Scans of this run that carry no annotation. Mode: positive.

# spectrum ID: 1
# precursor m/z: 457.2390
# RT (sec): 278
81.0681 / 0.45
99.0802 / 0.44
103.0378 / 0.47
105.0789 / 0.37
131.0628 / 0.34
133.0892 / 0.81
149.0285 / 0.33
175.0893 / 0.38
175.1026 / 0.39
187.9736 / 0.32
189.1732 / 0.76
205.1646 / 0.33
207.1803 / 0.31
212.0768 / 0.76
226.1487 / 0.39
228.0911 / 0.46
248.0221 / 0.31
260.1017 / 0.38
277.0849 / 0.32
280.1357 / 0.47
283.0806 / 0.38
294.9665 / 0.39
324.1329 / 0.38
328.1249 / 1.00
337.2012 / 0.45
362.1533 / 0.36
369.1331 / 0.34
369.1432 / 0.42
370.0233 / 0.38
386.1645 / 0.39
417.1529 / 0.73
428.0132 / 0.45
439.2293 / 0.90
440.2393 / 0.38
440.2867 / 0.36
441.1065 / 0.56

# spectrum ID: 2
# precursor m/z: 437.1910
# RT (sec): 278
95.0521 / 0.47
112.0437 / 0.41
126.0612 / 0.34
140.0731 / 0.33
145.0995 / 0.32
173.0722 / 0.34
179.0934 / 0.33
207.0891 / 0.39
209.1368 / 0.39
223.0644 / 0.35
242.1155 / 0.27
251.0709 / 0.40
255.0796 / 0.28
260.0548 / 0.28
270.1453 / 0.35
272.1580 / 0.28
284.1799 / 0.44
291.6851 / 0.38
293.2130 / 0.38
315.0993 / 0.78
334.1829 / 0.45
338.1803 / 0.26
350.0190 / 0.38
351.1906 / 0.36
356.1033 / 0.27
356.1436 / 0.72
357.2120 / 0.47
361.9659 / 0.34
364.1334 / 0.26
373.2834 / 0.27
374.1587 / 0.39
380.1800 / 1.00
383.1575 / 0.27
396.1772 / 0.32
419.1670 / 0.31
420.2353 / 0.43

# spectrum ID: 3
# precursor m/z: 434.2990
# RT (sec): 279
83.0870 / 0.06
99.0555 / 0.03
112.1103 / 1.00
112.1186 / 0.83
113.1123 / 0.05
113.1189 / 0.15
128.0502 / 0.05
133.0994 / 0.10
177.0889 / 0.03
179.1042 / 0.07
205.1347 / 0.03
223.0988 / 0.03
231.1524 / 0.03
248.1268 / 0.03
262.1422 / 0.03
266.0403 / 0.04
272.1353 / 0.04
275.1971 / 0.07
275.2166 / 0.04
277.0960 / 0.03
280.0677 / 0.05
287.1967 / 0.07
319.1453 / 0.04
356.1101 / 0.04
361.1579 / 0.05
370.1953 / 0.08
379.1613 / 0.03
380.3005 / 0.03
393.1971 / 0.05
399.1093 / 0.04
416.3151 / 0.04
416.3291 / 0.04
417.2343 / 0.07
417.3184 / 0.07
417.3354 / 0.04
418.1330 / 0.03

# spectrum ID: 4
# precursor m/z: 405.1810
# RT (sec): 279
131.0501 / 0.14
144.1010 / 0.16
171.0435 / 0.14
179.1039 / 0.14
192.0302 / 0.23
195.1194 / 0.14
196.1573 / 0.13
220.1873 / 0.15
238.2080 / 0.13
246.1240 / 0.16
262.1865 / 0.16
273.1545 / 0.13
275.1566 / 0.14
283.1630 / 0.13
285.1703 / 0.13
296.0950 / 0.14
303.0731 / 0.14
314.2444 / 0.16
320.0087 / 0.13
324.0757 / 0.12
324.1713 / 0.12
327.1057 / 0.16
328.0556 / 0.12
333.2002 / 0.25
342.2761 / 0.12
344.1896 / 0.14
346.1898 / 0.25
347.1426 / 0.16
347.2003 / 0.63
351.1817 / 0.14
361.1782 / 0.21
361.2170 / 1.00
364.1873 / 0.39
378.2224 / 0.14
379.7142 / 0.27
387.2057 / 0.23

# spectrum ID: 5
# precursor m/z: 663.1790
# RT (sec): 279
85.0309 / 0.14
103.0388 / 0.07
111.0418 / 0.06
129.0599 / 0.07
133.0880 / 0.08
171.0650 / 0.66
171.0726 / 0.44
172.0772 / 0.05
194.0790 / 0.11
231.0834 / 0.07
232.0947 / 0.06
271.0594 / 0.07
281.1529 / 0.05
313.0564 / 0.08
313.0772 / 0.13
335.0587 / 0.09
343.0844 / 0.06
367.2013 / 0.05
371.1372 / 0.08
400.1317 / 0.07
409.0919 / 0.05
409.2619 / 0.05
415.0883 / 0.13
415.1125 / 0.29
415.1515 / 0.06
416.0974 / 0.12
433.1136 / 1.00
434.1153 / 0.18
462.1273 / 0.05
499.1169 / 0.06
543.1588 / 0.11
544.1429 / 0.08
603.1668 / 0.07
619.0554 / 0.05
630.7710 / 0.06
663.1774 / 0.35

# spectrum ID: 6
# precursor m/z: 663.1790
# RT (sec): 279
85.0262 / 0.04
85.0320 / 0.04
103.0394 / 0.03
111.0465 / 0.12
127.0359 / 0.03
127.0459 / 0.03
129.0517 / 0.08
129.0596 / 0.10
130.0598 / 0.02
147.0634 / 0.03
163.1043 / 0.03
171.0662 / 1.00
271.0648 / 0.14
295.0526 / 0.06
313.0719 / 0.15
314.0731 / 0.03
337.0753 / 0.04
343.1295 / 0.03
355.0790 / 0.04
367.0829 / 0.03
381.9292 / 0.03
385.2038 / 0.03
397.1024 / 0.07
397.1206 / 0.03
415.0999 / 0.16
433.1133 / 0.33
434.1147 / 0.03
434.1296 / 0.04
447.1071 / 0.03
467.7399 / 0.03
473.2052 / 0.02
543.1490 / 0.13
543.1696 / 0.04
544.1599 / 0.04
616.5881 / 0.03
663.1885 / 0.25

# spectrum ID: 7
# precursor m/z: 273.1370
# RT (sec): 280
79.0286 / 0.23
84.0833 / 0.23
87.0585 / 0.22
117.0678 / 0.22
118.9228 / 0.22
120.0037 / 0.27
130.9452 / 0.27
131.0849 / 0.32
134.0968 / 0.25
135.1197 / 0.47
136.1165 / 0.32
139.0349 / 0.23
144.0896 / 0.22
146.0966 / 0.24
162.0853 / 0.25
167.0520 / 0.29
173.1298 / 0.24
189.0749 / 0.26
190.9471 / 0.24
192.0428 / 0.22
192.1471 / 0.70
196.1200 / 0.44
201.1564 / 1.00
206.0696 / 0.22
210.0970 / 0.27
211.0522 / 0.28
212.1568 / 0.25
213.0548 / 0.25
213.0954 / 0.83
217.0583 / 0.40
227.0742 / 0.23
228.1464 / 0.37
229.0854 / 0.23
243.1124 / 0.22
245.9386 / 0.24
255.1548 / 0.27

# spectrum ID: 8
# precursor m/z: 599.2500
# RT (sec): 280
114.0912 / 0.18
184.0709 / 0.10
191.0685 / 0.08
201.0612 / 0.14
204.0824 / 0.10
214.1589 / 0.13
220.0796 / 0.08
228.1620 / 0.11
232.1660 / 0.13
255.1434 / 0.09
267.1347 / 0.08
285.0759 / 0.09
309.1064 / 0.15
341.2365 / 0.09
355.2187 / 0.11
371.1261 / 0.09
401.1223 / 0.08
420.6691 / 0.08
423.2404 / 0.13
438.2884 / 0.09
455.1851 / 0.08
461.0740 / 0.11
482.1654 / 0.12
489.1682 / 0.09
499.1732 / 0.09
514.1390 / 0.11
518.1289 / 0.08
518.6195 / 0.17
519.1783 / 0.08
545.2960 / 0.11
555.2863 / 1.00
556.1250 / 0.09
556.2949 / 0.12
581.3813 / 0.14
582.2655 / 0.12
582.3214 / 0.14

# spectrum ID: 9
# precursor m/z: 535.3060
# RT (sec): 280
121.0984 / 0.21
121.1065 / 0.14
133.1056 / 0.17
145.1023 / 0.18
165.0946 / 0.12
185.1324 / 0.15
186.1338 / 0.11
189.1268 / 0.13
206.1576 / 0.11
213.1230 / 0.12
219.1814 / 0.16
229.1691 / 0.21
247.1712 / 0.49
257.0568 / 0.12
267.1647 / 0.12
277.1930 / 0.12
279.1284 / 0.18
332.1901 / 0.15
359.1219 / 0.13
381.2214 / 0.13
385.1321 / 0.12
390.1948 / 0.14
423.2480 / 0.14
433.2859 / 0.16
441.2672 / 0.16
457.2800 / 0.14
463.2813 / 0.27
471.2907 / 0.18
475.3119 / 0.13
481.2910 / 0.31
481.3107 / 0.12
482.2935 / 0.23
487.3170 / 0.18
499.3149 / 1.00
500.3222 / 0.32
518.3182 / 0.25

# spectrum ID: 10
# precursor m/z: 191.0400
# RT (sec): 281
66.0183 / 0.09
68.9825 / 0.16
77.0316 / 0.30
79.9887 / 0.25
83.0143 / 0.09
88.0559 / 0.09
91.0627 / 0.19
93.0668 / 0.16
105.0705 / 0.13
105.0794 / 0.15
106.0609 / 0.09
107.0485 / 0.19
107.0814 / 0.42
108.0209 / 0.12
108.9359 / 0.14
110.0372 / 0.10
115.0549 / 0.17
117.0733 / 0.18
118.0719 / 0.10
123.0818 / 0.27
125.0592 / 0.62
125.0652 / 0.17
128.0634 / 0.14
130.0801 / 0.22
134.0603 / 0.10
135.0861 / 0.40
135.1086 / 0.11
149.0548 / 0.09
150.0539 / 0.19
151.0419 / 1.00
151.0534 / 0.21
163.0380 / 0.09
163.0602 / 0.11
176.0442 / 0.30
176.0553 / 0.36
189.0523 / 0.18

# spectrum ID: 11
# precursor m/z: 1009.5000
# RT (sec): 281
139.0843 / 0.11
207.1291 / 0.07
207.1363 / 0.14
207.1477 / 0.10
225.1564 / 0.06
247.1703 / 0.29
249.0818 / 0.06
253.1429 / 0.14
265.1772 / 0.49
265.1859 / 0.15
266.1877 / 0.15
271.1562 / 0.15
271.1716 / 0.15
295.1063 / 0.07
382.1965 / 0.06
517.3044 / 0.08
535.3323 / 0.31
536.3154 / 0.15
536.3331 / 0.58
537.3432 / 0.08
553.3269 / 0.75
553.3453 / 1.00
554.3336 / 0.28
554.3553 / 0.40
555.3568 / 0.09
667.3851 / 0.09
672.2195 / 0.06
685.3801 / 0.15
685.3946 / 0.33
686.3792 / 0.07
697.4086 / 0.17
716.3934 / 0.07
765.3076 / 0.13
829.4356 / 0.10
955.8333 / 0.06
964.0120 / 0.06

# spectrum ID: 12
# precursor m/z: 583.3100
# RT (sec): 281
139.0862 / 0.63
155.0954 / 1.00
174.0303 / 0.33
177.1340 / 0.78
191.1756 / 0.37
217.1192 / 0.36
224.1008 / 0.33
278.2094 / 0.51
296.1280 / 0.40
305.1659 / 0.35
306.0566 / 0.47
312.0830 / 0.99
312.1109 / 0.37
323.0947 / 0.33
353.2563 / 0.33
359.1758 / 0.60
362.0677 / 0.40
364.9905 / 0.51
369.0945 / 0.35
375.2761 / 0.72
437.1342 / 0.35
437.1644 / 0.50
463.7527 / 0.50
475.6966 / 0.69
478.8510 / 0.67
481.1024 / 0.57
494.2543 / 0.47
513.0972 / 0.35
530.6954 / 0.39
539.2902 / 0.64
541.1862 / 0.39
544.2294 / 0.42
548.3241 / 0.65
562.3783 / 0.74
566.3526 / 0.51
566.3849 / 0.36

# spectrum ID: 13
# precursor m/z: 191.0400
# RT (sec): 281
66.0180 / 0.14
66.0237 / 0.12
67.0210 / 0.14
68.9799 / 0.16
68.9857 / 0.11
77.0397 / 0.35
79.0575 / 0.27
91.0599 / 0.10
105.0660 / 0.09
107.0467 / 0.19
107.0536 / 0.27
108.0867 / 0.10
110.0096 / 0.22
113.0730 / 0.12
115.0579 / 0.11
117.0718 / 0.11
121.0868 / 0.08
121.1054 / 0.11
125.0612 / 0.23
132.0590 / 0.12
132.0866 / 0.08
132.0982 / 0.09
133.0343 / 0.15
135.0840 / 0.18
135.1003 / 0.11
135.1107 / 0.10
149.0871 / 0.09
150.0491 / 0.20
151.0382 / 1.00
151.0553 / 0.26
153.0647 / 0.10
163.0567 / 0.09
163.0737 / 0.17
176.0434 / 0.14
176.0583 / 0.42
189.0568 / 0.11

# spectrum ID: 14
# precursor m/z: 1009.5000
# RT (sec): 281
139.0756 / 0.08
185.0445 / 0.07
207.1379 / 0.06
225.1727 / 0.11
235.1757 / 0.05
247.1705 / 0.20
253.1428 / 0.09
265.1843 / 0.19
271.1494 / 0.10
271.1692 / 0.07
317.2431 / 0.08
413.2142 / 0.05
447.5027 / 0.07
512.4201 / 0.05
535.3177 / 0.16
535.3397 / 0.16
536.3308 / 0.40
553.3398 / 1.00
554.3492 / 0.08
567.4850 / 0.09
618.2399 / 0.05
667.3399 / 0.05
685.3853 / 0.24
686.3685 / 0.09
755.8846 / 0.06
802.1472 / 0.07
808.3948 / 0.05
822.2542 / 0.06
831.4293 / 0.06
836.2093 / 0.11
870.0514 / 0.05
879.2009 / 0.07
894.7039 / 0.06
948.3352 / 0.06
981.2852 / 0.06
1009.4869 / 0.28

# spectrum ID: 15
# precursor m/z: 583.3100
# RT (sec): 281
131.0532 / 0.51
142.0539 / 0.34
144.1015 / 0.33
147.0828 / 1.00
184.0688 / 0.51
232.0881 / 0.33
241.1573 / 0.62
242.0954 / 0.45
282.1087 / 0.44
305.1095 / 0.41
313.0789 / 0.85
315.1432 / 0.58
319.1750 / 0.97
321.0834 / 0.36
354.1059 / 0.89
354.2360 / 0.60
358.1292 / 0.41
380.1474 / 0.53
394.0501 / 0.41
394.0831 / 0.73
400.2000 / 0.51
427.1468 / 0.34
452.0427 / 0.34
454.0907 / 0.37
503.8892 / 0.47
504.1402 / 0.34
519.2499 / 0.34
520.2236 / 0.37
524.2762 / 0.41
533.6312 / 0.51
542.2759 / 0.37
543.2788 / 0.75
548.2435 / 0.34
560.2388 / 0.45
566.3972 / 0.49
571.2967 / 0.70

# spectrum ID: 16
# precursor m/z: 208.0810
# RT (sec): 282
79.0522 / 0.02
83.0141 / 0.02
84.9600 / 1.00
84.9650 / 0.26
92.0585 / 0.02
100.9614 / 0.02
106.0694 / 0.02
107.0472 / 0.02
118.0427 / 0.02
119.0495 / 0.03
120.9566 / 0.03
121.0684 / 0.04
122.0674 / 0.03
127.0023 / 0.04
131.0901 / 0.02
133.0685 / 0.02
140.0661 / 0.02
143.0510 / 0.02
148.1183 / 0.05
150.0302 / 0.04
152.0660 / 0.02
153.0606 / 0.02
155.0898 / 0.02
165.0705 / 0.04
166.0682 / 0.03
167.0850 / 0.02
167.0959 / 0.03
179.0816 / 0.02
180.0860 / 0.03
189.0048 / 0.02
191.0748 / 0.03
193.0888 / 0.63
194.0905 / 0.11
194.1055 / 0.02
199.7652 / 0.02
208.0783 / 0.04

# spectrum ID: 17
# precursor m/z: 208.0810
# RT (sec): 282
65.0394 / 0.01
78.0427 / 0.01
81.0332 / 0.01
84.9610 / 1.00
107.0529 / 0.03
107.0702 / 0.01
107.0775 / 0.03
109.0545 / 0.01
111.0555 / 0.01
117.0602 / 0.01
120.9631 / 0.03
121.0644 / 0.02
121.1075 / 0.04
123.0171 / 0.01
124.0763 / 0.02
133.0239 / 0.01
149.0806 / 0.01
150.0908 / 0.03
152.0693 / 0.01
152.0742 / 0.02
163.1163 / 0.02
165.0692 / 0.01
165.0774 / 0.02
167.0626 / 0.02
167.0771 / 0.02
178.0273 / 0.01
179.0876 / 0.03
179.9794 / 0.01
180.1460 / 0.01
191.0836 / 0.02
192.0889 / 0.04
193.0897 / 0.50
194.0691 / 0.02
194.0893 / 0.07
194.0978 / 0.02
206.0906 / 0.02

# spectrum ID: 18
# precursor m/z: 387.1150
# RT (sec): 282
88.0490 / 0.84
123.0830 / 0.35
125.0262 / 0.36
133.0893 / 0.36
147.0477 / 0.38
152.9793 / 0.36
161.0962 / 0.37
161.1049 / 0.49
163.0456 / 0.32
169.0522 / 0.33
177.0508 / 0.41
181.0519 / 0.35
181.1073 / 0.32
200.1708 / 0.37
203.1494 / 0.41
207.1006 / 0.38
225.0997 / 0.43
227.1128 / 0.61
231.0779 / 0.32
261.0358 / 0.70
265.0840 / 0.50
265.0974 / 0.66
270.0569 / 0.44
278.0631 / 0.40
281.1124 / 0.33
289.0694 / 0.35
305.8988 / 0.75
306.1726 / 0.49
313.1798 / 0.37
323.0929 / 0.37
323.1211 / 0.33
324.1851 / 0.54
331.8982 / 1.00
344.2250 / 0.51
345.2104 / 0.47
346.7056 / 0.90

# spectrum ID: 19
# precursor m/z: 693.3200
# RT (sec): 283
85.0341 / 0.16
97.0315 / 0.21
107.0885 / 0.10
115.0425 / 0.18
119.0831 / 0.16
121.0992 / 0.09
123.1228 / 0.26
127.0401 / 0.19
133.0437 / 0.16
133.0508 / 0.19
133.1021 / 0.10
145.0523 / 0.45
145.0994 / 0.21
159.1188 / 0.10
161.1316 / 0.57
163.0552 / 0.13
175.1474 / 0.13
185.1303 / 0.09
191.1870 / 0.11
201.1614 / 1.00
201.1704 / 0.42
213.1634 / 0.09
217.1570 / 0.16
219.1694 / 0.22
219.1791 / 0.17
220.1823 / 0.18
223.0616 / 0.36
241.0657 / 0.09
241.0824 / 0.13
242.0824 / 0.10
259.0793 / 0.22
259.0885 / 0.19
369.2252 / 0.10
487.2969 / 0.13
675.3137 / 0.11
693.3179 / 0.21

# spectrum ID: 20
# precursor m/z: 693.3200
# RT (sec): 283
85.0282 / 0.20
105.0736 / 0.17
113.0967 / 0.15
127.0396 / 0.24
131.0841 / 0.14
133.0613 / 0.13
145.0521 / 0.44
145.1070 / 0.19
159.1184 / 0.33
160.1243 / 0.11
161.1311 / 0.33
161.1377 / 0.12
163.0581 / 0.44
193.0477 / 0.15
201.1653 / 1.00
201.1817 / 0.17
202.1687 / 0.19
207.1024 / 0.14
219.1759 / 0.91
220.1798 / 0.21
223.0628 / 0.23
237.1839 / 0.13
241.0695 / 0.20
259.0812 / 0.17
259.0923 / 0.15
295.0951 / 0.12
321.2429 / 0.15
324.1125 / 0.16
325.1204 / 0.28
352.2467 / 0.13
365.1941 / 0.13
444.1946 / 0.18
519.1882 / 0.12
579.2803 / 0.14
612.2086 / 0.17
693.3140 / 0.19

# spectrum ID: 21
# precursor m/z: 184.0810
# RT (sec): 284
80.0479 / 0.02
84.9597 / 0.04
91.0545 / 0.05
97.9691 / 0.02
103.0591 / 0.02
115.0533 / 0.09
117.0565 / 0.06
127.0495 / 0.03
127.0558 / 0.09
128.0596 / 0.22
129.0605 / 0.03
129.0676 / 0.09
141.0672 / 0.08
141.0754 / 0.02
142.0678 / 0.03
142.0774 / 0.07
143.0724 / 0.08
144.0846 / 0.12
145.0874 / 0.06
152.0665 / 0.03
153.0586 / 0.09
153.0757 / 0.03
154.0592 / 0.05
154.0655 / 0.14
156.0796 / 0.11
157.0896 / 0.31
158.0990 / 0.03
167.0785 / 0.18
168.0811 / 1.00
169.0877 / 0.57
169.0963 / 0.23
182.0965 / 0.57

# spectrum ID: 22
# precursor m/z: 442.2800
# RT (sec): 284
72.0822 / 0.55
93.0507 / 0.26
98.0554 / 0.33
100.1168 / 0.53
117.0786 / 0.25
121.0399 / 0.36
130.0535 / 0.39
143.0867 / 0.35
147.1129 / 0.31
149.0548 / 0.27
157.1329 / 0.28
168.1436 / 0.28
185.1375 / 0.68
200.1484 / 0.31
215.1047 / 0.39
217.1090 / 0.35
246.0477 / 0.34
263.0684 / 0.34
268.1993 / 0.40
268.7087 / 0.32
272.1656 / 0.29
282.1519 / 0.27
309.1974 / 0.30
323.2529 / 0.26
343.1566 / 0.25
356.2382 / 0.37
358.2123 / 0.40
381.2453 / 0.38
384.0732 / 0.25
385.1766 / 1.00
385.1925 / 0.79
385.2122 / 0.45
399.2393 / 0.50
413.1933 / 0.38
415.2318 / 0.26
425.1959 / 0.58

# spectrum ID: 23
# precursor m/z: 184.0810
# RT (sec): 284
84.9590 / 0.04
109.0687 / 0.03
115.0548 / 0.11
115.0607 / 0.03
116.0499 / 0.03
118.0659 / 0.02
127.0564 / 0.07
128.0614 / 0.22
128.0702 / 0.10
129.0699 / 0.09
140.0457 / 0.03
141.0680 / 0.05
141.0767 / 0.03
142.0662 / 0.03
142.0810 / 0.04
143.0742 / 0.06
144.0782 / 0.05
153.0530 / 0.04
154.0501 / 0.02
154.0645 / 0.10
155.0717 / 0.04
155.0809 / 0.04
156.0828 / 0.11
157.0893 / 0.28
167.0702 / 0.07
167.0782 / 0.15
168.0809 / 0.92
169.0896 / 1.00
170.0963 / 0.10
182.0970 / 0.42

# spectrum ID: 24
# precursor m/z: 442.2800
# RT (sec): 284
71.0694 / 0.25
83.0882 / 0.27
100.1120 / 0.49
115.0930 / 0.25
118.0935 / 0.35
128.0408 / 0.26
132.1080 / 0.25
142.1587 / 0.29
149.0616 / 0.33
151.0779 / 0.25
166.0515 / 0.29
175.0410 / 0.56
201.0907 / 0.31
204.1410 / 0.25
217.1682 / 0.28
227.1894 / 0.31
228.1721 / 0.40
229.1657 / 0.39
231.1500 / 0.32
238.0670 / 0.31
241.1530 / 0.38
244.2042 / 0.41
251.1601 / 0.35
265.0852 / 0.43
268.1956 / 0.44
284.2426 / 0.33
301.1803 / 0.26
355.9754 / 0.42
369.8307 / 0.41
385.1846 / 1.00
389.2113 / 0.37
420.1766 / 0.27
425.0721 / 0.30
425.2025 / 0.72
425.2189 / 0.91
425.2402 / 0.33

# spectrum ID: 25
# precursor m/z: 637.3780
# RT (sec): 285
111.0854 / 0.04
137.1032 / 0.05
187.1544 / 0.05
189.1595 / 0.03
204.1408 / 0.03
205.1543 / 0.06
213.1329 / 0.05
228.1550 / 0.04
229.1702 / 0.06
249.1475 / 0.04
321.1752 / 0.04
345.2516 / 0.03
365.1941 / 0.04
375.2795 / 0.05
391.2993 / 0.04
391.3131 / 0.04
423.2846 / 0.03
429.1433 / 0.03
433.3045 / 0.05
433.3236 / 0.04
451.3050 / 0.04
451.3193 / 0.10
452.3226 / 0.04
469.3161 / 0.06
469.3331 / 0.10
487.3447 / 0.09
541.2611 / 0.05
541.3435 / 0.04
561.3375 / 0.03
583.3860 / 0.05
601.3530 / 0.08
601.3741 / 0.27
602.3714 / 0.08
619.3867 / 1.00
620.3875 / 0.28
620.4162 / 0.06

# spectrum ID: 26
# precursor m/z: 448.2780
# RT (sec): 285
112.1130 / 1.00
113.1142 / 0.03
113.1197 / 0.05
127.0711 / 0.02
133.0973 / 0.02
154.0894 / 0.02
155.0732 / 0.02
157.1399 / 0.02
168.0353 / 0.02
180.0830 / 0.02
191.0840 / 0.02
196.0281 / 0.02
209.1057 / 0.02
216.1534 / 0.02
238.1131 / 0.02
242.1794 / 0.02
243.1732 / 0.02
255.1782 / 0.04
273.1798 / 0.06
273.1936 / 0.04
278.2312 / 0.04
283.1789 / 0.03
301.1770 / 0.04
302.1858 / 0.03
319.1903 / 0.04
329.1093 / 0.03
334.0140 / 0.02
334.1520 / 0.02
358.1152 / 0.02
400.1810 / 0.02
405.1765 / 0.02
407.1657 / 0.02
430.0935 / 0.02
430.2992 / 0.11
431.2062 / 0.04
431.3042 / 0.04

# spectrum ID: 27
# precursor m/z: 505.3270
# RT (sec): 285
133.0877 / 0.19
145.1035 / 0.27
147.0922 / 0.12
151.0488 / 0.18
175.1509 / 0.13
176.1554 / 0.16
183.1168 / 0.11
187.1496 / 0.28
203.1442 / 0.13
205.1587 / 0.12
205.1694 / 0.21
217.1734 / 0.11
223.1706 / 0.23
227.1567 / 0.14
231.1448 / 0.23
239.1168 / 0.11
249.1976 / 0.21
260.1436 / 0.15
263.1402 / 0.11
289.2066 / 0.11
373.2379 / 0.14
393.2794 / 0.12
409.3057 / 0.12
411.3016 / 0.12
415.3120 / 0.13
421.3132 / 0.15
439.3163 / 0.12
451.3055 / 0.17
451.3263 / 0.28
469.3326 / 1.00
485.2311 / 0.25
485.2481 / 0.22
487.3456 / 0.56
487.3726 / 0.18
488.3055 / 0.17
488.3595 / 0.22

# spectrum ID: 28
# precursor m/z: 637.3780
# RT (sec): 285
145.0506 / 0.05
147.1192 / 0.07
187.1509 / 0.05
201.1795 / 0.08
203.1866 / 0.06
221.1940 / 0.08
231.1325 / 0.06
249.1530 / 0.05
267.2025 / 0.06
365.1920 / 0.06
409.3175 / 0.06
411.2954 / 0.08
421.3107 / 0.05
433.3125 / 0.08
434.3294 / 0.09
451.3200 / 0.22
451.3314 / 0.12
452.3286 / 0.10
469.3235 / 0.10
469.3419 / 0.19
470.3249 / 0.05
470.3430 / 0.05
487.3415 / 0.05
490.2611 / 0.07
511.2055 / 0.10
541.3577 / 0.11
561.3329 / 0.06
589.3746 / 0.11
591.3937 / 0.06
601.3738 / 0.26
601.3938 / 0.09
602.3809 / 0.14
619.3895 / 1.00
620.3702 / 0.12
620.3936 / 0.32
626.1158 / 0.06

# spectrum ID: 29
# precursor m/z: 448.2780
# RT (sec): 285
95.0925 / 0.03
112.1122 / 1.00
112.1176 / 0.37
113.1157 / 0.03
113.1225 / 0.02
135.1052 / 0.02
157.1363 / 0.02
165.0547 / 0.02
181.0920 / 0.02
182.1563 / 0.03
185.1275 / 0.02
189.1311 / 0.03
201.0521 / 0.02
209.1082 / 0.02
211.1491 / 0.02
215.1516 / 0.02
223.1433 / 0.02
271.1653 / 0.02
274.1998 / 0.04
283.1771 / 0.02
289.1636 / 0.02
301.1878 / 0.05
319.1899 / 0.06
328.1120 / 0.02
329.1149 / 0.04
330.0789 / 0.02
341.2505 / 0.03
346.0832 / 0.03
355.0599 / 0.02
387.2954 / 0.02
395.2284 / 0.02
430.2839 / 0.03
430.3015 / 0.07
431.3034 / 0.02
440.3390 / 0.04
448.2780 / 0.07

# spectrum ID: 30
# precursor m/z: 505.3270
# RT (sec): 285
116.0554 / 0.11
119.0853 / 0.10
133.1132 / 0.10
143.1174 / 0.11
147.1194 / 0.10
161.1272 / 0.17
171.1209 / 0.23
172.1349 / 0.10
175.1483 / 0.26
201.1659 / 0.12
205.1559 / 0.16
205.1640 / 0.31
215.1833 / 0.10
224.1748 / 0.10
231.1373 / 0.40
249.0785 / 0.13
281.0174 / 0.10
302.0619 / 0.14
312.2070 / 0.12
357.2656 / 0.16
387.1395 / 0.11
406.1953 / 0.11
410.3187 / 0.11
424.1661 / 0.13
433.3033 / 0.11
449.1329 / 0.10
451.3315 / 0.16
469.2889 / 0.15
469.3282 / 0.99
469.3497 / 0.28
470.2976 / 0.10
485.2531 / 0.32
485.7313 / 0.10
487.3461 / 1.00
488.3342 / 0.30
488.3567 / 0.15

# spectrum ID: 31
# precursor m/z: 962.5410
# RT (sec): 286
85.0272 / 0.01
145.0542 / 0.02
163.0628 / 0.02
207.1782 / 0.02
241.0652 / 0.02
259.0764 / 0.06
259.0899 / 0.04
279.0911 / 0.02
295.1010 / 0.04
306.0760 / 0.02
320.1478 / 0.01
325.1020 / 0.02
435.3241 / 0.02
440.4659 / 0.02
453.3415 / 0.07
454.3469 / 0.02
471.3529 / 0.19
472.3534 / 0.05
477.1910 / 0.01
489.3596 / 1.00
490.3557 / 0.23
490.3731 / 0.07
491.3639 / 0.01
593.5827 / 0.01
621.4009 / 0.11
622.4044 / 0.02
636.7647 / 0.02
651.7693 / 0.01
706.4825 / 0.02
783.4262 / 0.02
783.4709 / 0.05
784.4649 / 0.02
785.4393 / 0.02
819.2385 / 0.02
835.1559 / 0.01
903.1343 / 0.02

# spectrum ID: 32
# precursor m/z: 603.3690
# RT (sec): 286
119.0840 / 0.27
145.0989 / 0.31
163.0938 / 0.21
163.1559 / 0.21
175.1545 / 0.30
189.1683 / 0.44
190.1703 / 0.20
191.1797 / 0.19
211.0863 / 0.61
214.1500 / 0.28
225.0809 / 0.28
231.1447 / 0.46
262.1695 / 0.20
283.2507 / 0.18
307.1486 / 0.18
335.2497 / 0.37
371.0861 / 0.18
381.1473 / 0.21
395.3019 / 0.18
411.1770 / 0.24
417.3112 / 0.52
423.3300 / 0.23
434.3249 / 0.21
435.3357 / 0.24
436.3285 / 0.20
471.3582 / 0.21
481.3013 / 0.23
543.1952 / 0.36
543.3734 / 0.28
568.3738 / 0.35
573.3795 / 0.25
585.3771 / 1.00
586.3724 / 0.21
586.4050 / 0.20
587.3289 / 0.17
588.2379 / 0.17

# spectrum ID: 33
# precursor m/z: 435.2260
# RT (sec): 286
91.0520 / 0.38
101.0613 / 0.41
107.0870 / 1.00
114.0959 / 0.71
119.0910 / 0.65
123.1201 / 0.30
145.0975 / 0.42
149.0257 / 0.31
155.0722 / 0.48
159.1178 / 0.45
169.1108 / 0.97
170.1117 / 0.29
171.1178 / 0.67
176.0355 / 0.31
180.0766 / 0.33
182.1139 / 0.41
184.0969 / 0.37
185.1325 / 0.32
189.1692 / 0.43
197.0286 / 0.35
198.1463 / 0.37
199.1461 / 0.42
200.1607 / 0.30
211.1488 / 0.30
213.1413 / 0.51
227.1444 / 0.55
231.1402 / 0.43
249.1215 / 0.52
261.0419 / 0.46
290.0371 / 0.33
332.0844 / 0.71
334.1697 / 0.31
374.2211 / 0.30
378.2321 / 0.53
391.1956 / 0.35
417.3185 / 0.42

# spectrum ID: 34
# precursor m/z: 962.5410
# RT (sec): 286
133.0465 / 0.03
145.0565 / 0.02
163.0614 / 0.03
218.0764 / 0.02
223.0671 / 0.02
231.0965 / 0.02
251.2044 / 0.02
259.0765 / 0.04
259.0875 / 0.05
295.1082 / 0.03
310.1965 / 0.02
325.1141 / 0.02
375.1427 / 0.02
421.0528 / 0.02
429.0966 / 0.02
444.3669 / 0.02
453.3357 / 0.09
454.3448 / 0.02
471.3461 / 0.24
472.3361 / 0.03
472.3665 / 0.03
489.3561 / 1.00
490.3571 / 0.19
490.3709 / 0.08
490.3942 / 0.02
492.7763 / 0.02
505.1212 / 0.02
585.3768 / 0.02
604.1777 / 0.02
609.4231 / 0.04
621.4070 / 0.06
622.4011 / 0.04
622.4243 / 0.03
783.4578 / 0.09
784.4736 / 0.02
887.4343 / 0.02

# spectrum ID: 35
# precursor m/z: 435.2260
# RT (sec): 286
86.0967 / 0.26
95.0849 / 0.23
137.1233 / 0.25
139.0853 / 0.25
153.0622 / 0.23
185.1469 / 1.00
193.1323 / 0.30
199.1473 / 0.30
199.1638 / 0.35
206.0837 / 0.27
211.0943 / 0.27
213.1247 / 0.45
213.1356 / 0.29
215.1470 / 0.75
234.1220 / 0.35
259.1865 / 0.26
262.0853 / 0.30
265.1031 / 0.29
267.1806 / 0.24
268.1029 / 0.24
271.2114 / 0.38
295.1302 / 0.36
299.1420 / 0.25
301.2105 / 0.27
307.1214 / 0.29
308.1174 / 0.54
309.1463 / 0.30
316.1985 / 0.35
327.7017 / 0.41
373.2088 / 0.25
374.2043 / 0.39
374.2172 / 0.31
377.2050 / 0.61
386.2568 / 0.32
394.1669 / 0.26
407.3454 / 0.33

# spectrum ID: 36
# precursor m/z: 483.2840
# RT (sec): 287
93.0710 / 0.31
107.0846 / 0.41
111.0797 / 0.32
119.0825 / 0.33
131.0897 / 0.41
133.1019 / 0.28
142.0876 / 0.30
147.1204 / 0.29
147.1252 / 0.69
151.0467 / 0.28
161.0756 / 0.33
161.1368 / 0.31
162.0665 / 0.35
163.0802 / 0.40
168.1155 / 0.67
175.1180 / 0.41
175.1515 / 0.50
187.1518 / 0.62
188.1563 / 0.31
189.0886 / 0.32
201.1620 / 0.30
205.1546 / 1.00
231.1844 / 0.42
239.1829 / 0.46
245.1232 / 0.40
249.1970 / 0.47
261.1597 / 0.47
293.0921 / 0.37
319.2581 / 0.35
379.0976 / 0.52
405.2561 / 0.38
411.8096 / 0.30
422.2530 / 0.47
438.1178 / 0.28
465.2821 / 0.36
466.2998 / 0.46

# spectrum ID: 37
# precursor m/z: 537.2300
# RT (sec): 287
97.0722 / 0.91
132.0665 / 0.31
137.0495 / 0.36
145.1080 / 0.89
156.0669 / 0.75
171.1216 / 0.31
177.0992 / 0.37
210.1510 / 0.43
213.0504 / 0.32
214.1273 / 0.31
221.0772 / 0.60
221.1955 / 0.31
235.1749 / 0.31
245.1192 / 0.36
249.1066 / 0.49
253.0393 / 0.32
253.1941 / 0.36
327.8659 / 0.33
330.2218 / 0.34
364.9978 / 0.32
380.1846 / 0.33
387.0417 / 0.40
389.1448 / 0.35
409.1771 / 0.37
421.7511 / 0.40
422.6818 / 0.40
440.3196 / 0.33
449.1101 / 0.32
476.1846 / 0.34
477.1541 / 0.53
479.2308 / 0.49
479.2646 / 0.36
483.4302 / 0.54
497.2541 / 0.59
519.0335 / 0.41
519.2582 / 1.00

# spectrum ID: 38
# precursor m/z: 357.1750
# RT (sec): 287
79.0565 / 0.13
80.0549 / 0.15
83.0510 / 0.15
109.0658 / 0.13
112.0822 / 0.17
131.0465 / 0.25
133.0897 / 0.19
136.0432 / 0.23
137.1005 / 0.35
141.0199 / 0.13
143.0905 / 0.14
154.0928 / 0.13
159.0488 / 0.15
188.1009 / 0.14
197.0797 / 0.13
209.0064 / 0.15
223.1140 / 0.19
226.0781 / 0.13
239.1190 / 0.17
241.1625 / 0.15
257.1227 / 0.39
257.1349 / 1.00
257.1477 / 0.26
261.1045 / 0.16
275.1461 / 0.41
276.1344 / 0.22
283.0890 / 0.24
297.0774 / 0.14
297.1101 / 0.17
309.2016 / 0.15
312.2185 / 0.20
313.1992 / 0.21
322.1505 / 0.14
340.1528 / 0.16
341.1290 / 0.21
357.1724 / 0.14

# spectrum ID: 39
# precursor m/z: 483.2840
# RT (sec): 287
83.0900 / 0.22
89.0613 / 0.35
91.0578 / 0.23
98.0648 / 0.19
107.0917 / 0.27
145.0968 / 0.20
145.1075 / 0.42
147.1179 / 0.46
149.1297 / 0.29
161.0954 / 0.24
161.1394 / 0.23
175.1456 / 0.21
187.1516 / 0.80
197.1362 / 0.22
205.1593 / 0.89
206.1686 / 0.36
207.1696 / 0.23
219.1769 / 0.20
223.1374 / 0.24
235.1338 / 0.24
289.1856 / 0.20
307.1643 / 0.19
323.2078 / 0.39
335.2415 / 0.24
359.2380 / 0.24
401.1711 / 0.24
425.1982 / 0.31
425.2656 / 0.23
437.3038 / 0.23
447.2970 / 0.34
465.2855 / 0.28
465.3041 / 1.00
466.2040 / 0.29
466.2892 / 0.23
466.3101 / 0.78
483.2773 / 0.59

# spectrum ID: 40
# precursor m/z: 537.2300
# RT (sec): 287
121.0467 / 0.28
123.0878 / 0.39
141.0944 / 0.32
174.0243 / 0.28
183.1143 / 0.28
183.1817 / 0.28
223.1768 / 0.28
237.1452 / 0.28
252.9291 / 0.49
275.2177 / 0.39
304.1184 / 0.38
313.0989 / 0.39
317.1790 / 0.28
352.1381 / 0.33
367.1537 / 1.00
391.2087 / 0.92
407.2678 / 0.48
417.0735 / 0.29
420.2754 / 0.29
427.3488 / 0.45
435.2347 / 0.81
436.2748 / 0.31
447.2622 / 0.44
450.3051 / 0.39
460.0788 / 0.31
467.3246 / 0.35
479.2596 / 0.41
480.2572 / 0.34
493.2696 / 0.29
497.2446 / 0.31
501.3205 / 0.81
507.1657 / 0.56
519.2269 / 0.53
519.3051 / 0.45
521.3679 / 0.51
523.7098 / 0.31

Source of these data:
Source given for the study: cover crops
Preparation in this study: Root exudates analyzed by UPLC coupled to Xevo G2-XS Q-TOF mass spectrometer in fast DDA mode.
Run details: material: root exudate
Project: CoverCrop RootExudates LCMS/MS DDA
MassIVE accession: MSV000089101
